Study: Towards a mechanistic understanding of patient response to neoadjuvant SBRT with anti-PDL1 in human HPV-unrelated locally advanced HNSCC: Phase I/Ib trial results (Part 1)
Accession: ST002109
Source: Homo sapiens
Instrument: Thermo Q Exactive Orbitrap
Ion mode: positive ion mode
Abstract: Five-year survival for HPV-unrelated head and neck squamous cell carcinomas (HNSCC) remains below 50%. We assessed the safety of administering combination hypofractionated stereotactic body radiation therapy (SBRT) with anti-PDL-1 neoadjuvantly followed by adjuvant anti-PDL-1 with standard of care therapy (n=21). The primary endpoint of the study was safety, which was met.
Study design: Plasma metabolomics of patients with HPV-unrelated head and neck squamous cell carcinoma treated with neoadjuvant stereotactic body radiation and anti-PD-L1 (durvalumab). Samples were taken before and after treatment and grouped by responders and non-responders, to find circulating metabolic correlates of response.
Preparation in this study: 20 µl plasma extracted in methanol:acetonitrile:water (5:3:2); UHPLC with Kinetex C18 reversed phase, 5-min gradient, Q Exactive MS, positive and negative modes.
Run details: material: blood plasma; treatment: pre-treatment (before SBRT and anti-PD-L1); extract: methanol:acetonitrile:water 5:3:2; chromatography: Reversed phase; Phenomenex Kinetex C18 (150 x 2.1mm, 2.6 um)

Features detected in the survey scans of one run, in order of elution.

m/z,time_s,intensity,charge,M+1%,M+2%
129.102,101,5.6e4,-,-,-
121.101,101,3.5e4,-,-,-
358.112,101,9.8e4,-,-,-
403.171,101,8.8e4,-,-,-
380.095,101,5.1e4,-,-,-
141.051,101,3.5e4,-,-,-
222.112,101,2.9e4,-,-,-
367.991,101,2.0e5,-,-,-
522.089,101,2.0e5,-,-,-
331.044,101,1.3e5,-,-,-
369.024,101,1.1e5,-,-,-
537.149,101,9.2e4,1,50,-
469.177,101,8.7e4,-,-,-
355.025,101,7.4e4,-,-,-
509.189,101,6.8e4,-,-,-
393.002,101,5.2e4,-,-,-
513.094,101,4.9e4,-,-,-
122.097,101,4.5e4,-,-,-
357.066,101,4.3e4,-,-,-
510.185,101,3.8e4,-,-,-
253.216,101,2.9e4,-,-,-
232.154,102,1.9e5,-,-,-
583.207,102,1.0e5,1,60,-
442.207,102,7.7e4,-,-,-
130.069,102,4.4e4,-,-,-
167.082,102,4.2e4,-,-,-
166.050,102,4.2e4,-,-,-
828.088,102,2.7e5,3,92,-
88.040,102,2.4e5,-,-,-
120.081,102,8.8e4,-,-,-
120.085,102,7.0e4,-,-,-
211.169,102,3.2e4,-,-,-
166.086,102,2.2e5,-,-,-
621.569,102,1.6e5,-,-,-
240.180,102,1.3e5,-,-,-
827.754,102,1.0e5,-,-,-
217.105,102,5.8e4,-,-,-
126.092,103,2.0e5,-,-,-
140.071,103,9.6e4,-,-,-
125.108,103,6.7e4,-,-,-
95.061,103,5.6e4,-,-,-
124.059,103,4.4e4,-,-,-
338.087,103,2.6e5,-,-,-
227.079,103,2.3e5,-,-,-
256.175,103,1.9e5,-,-,-
284.206,103,1.9e5,-,-,-
124.051,103,7.8e4,-,-,-
224.128,103,6.0e4,-,-,-
406.233,103,1.9e5,-,-,-
550.099,103,1.7e5,-,-,-
206.094,103,1.6e5,-,-,-
130.065,103,1.5e5,-,-,-
191.103,103,1.0e5,-,-,-
133.086,103,1.0e5,-,-,-
187.096,103,9.8e4,-,-,-
134.060,103,8.6e4,-,-,-
150.128,103,8.1e4,-,-,-
276.180,103,7.7e4,-,-,-
271.226,103,7.4e4,-,-,-
227.200,103,7.3e4,-,-,-
225.043,103,6.6e4,-,-,-
329.030,104,2.8e5,-,-,-
204.123,104,2.4e5,-,-,-
344.014,104,2.4e5,-,-,-
582.207,104,2.3e5,-,-,-
178.134,104,2.3e5,-,-,-
147.076,104,2.2e5,-,-,-
445.120,104,2.2e5,-,-,-
186.539,104,2.2e5,-,-,-
355.070,104,2.2e5,-,-,-
168.065,104,2.1e5,-,-,-
195.113,104,2.1e5,-,-,-
480.157,104,1.9e5,1,38,-
176.055,104,1.9e5,-,-,-
165.031,104,1.9e5,-,-,-
219.123,104,1.8e5,-,-,-
508.188,104,1.8e5,-,-,-
273.054,104,1.7e5,-,-,-
155.107,104,1.4e5,-,-,-
305.157,104,1.3e5,-,-,-
143.081,104,1.2e5,-,-,-
125.071,104,1.2e5,-,-,-
299.062,104,1.1e5,-,-,-
702.213,104,1.1e5,1,57,48
324.217,104,1.1e5,-,-,-
580.094,104,1.1e5,-,-,-
131.053,104,1.1e5,-,-,-
465.127,104,9.7e4,-,-,-
349.017,104,9.6e4,-,-,-
265.048,104,9.2e4,-,-,-
208.039,104,9.1e4,-,-,-
370.023,104,9.1e4,-,-,-
125.082,104,9.0e4,-,-,-
127.050,104,8.8e4,-,-,-
95.044,104,8.6e4,-,-,-
100.113,104,8.4e4,-,-,-
196.154,104,8.4e4,-,-,-
299.079,104,7.9e4,-,-,-
536.165,104,7.8e4,-,-,-
287.149,104,7.2e4,-,-,-
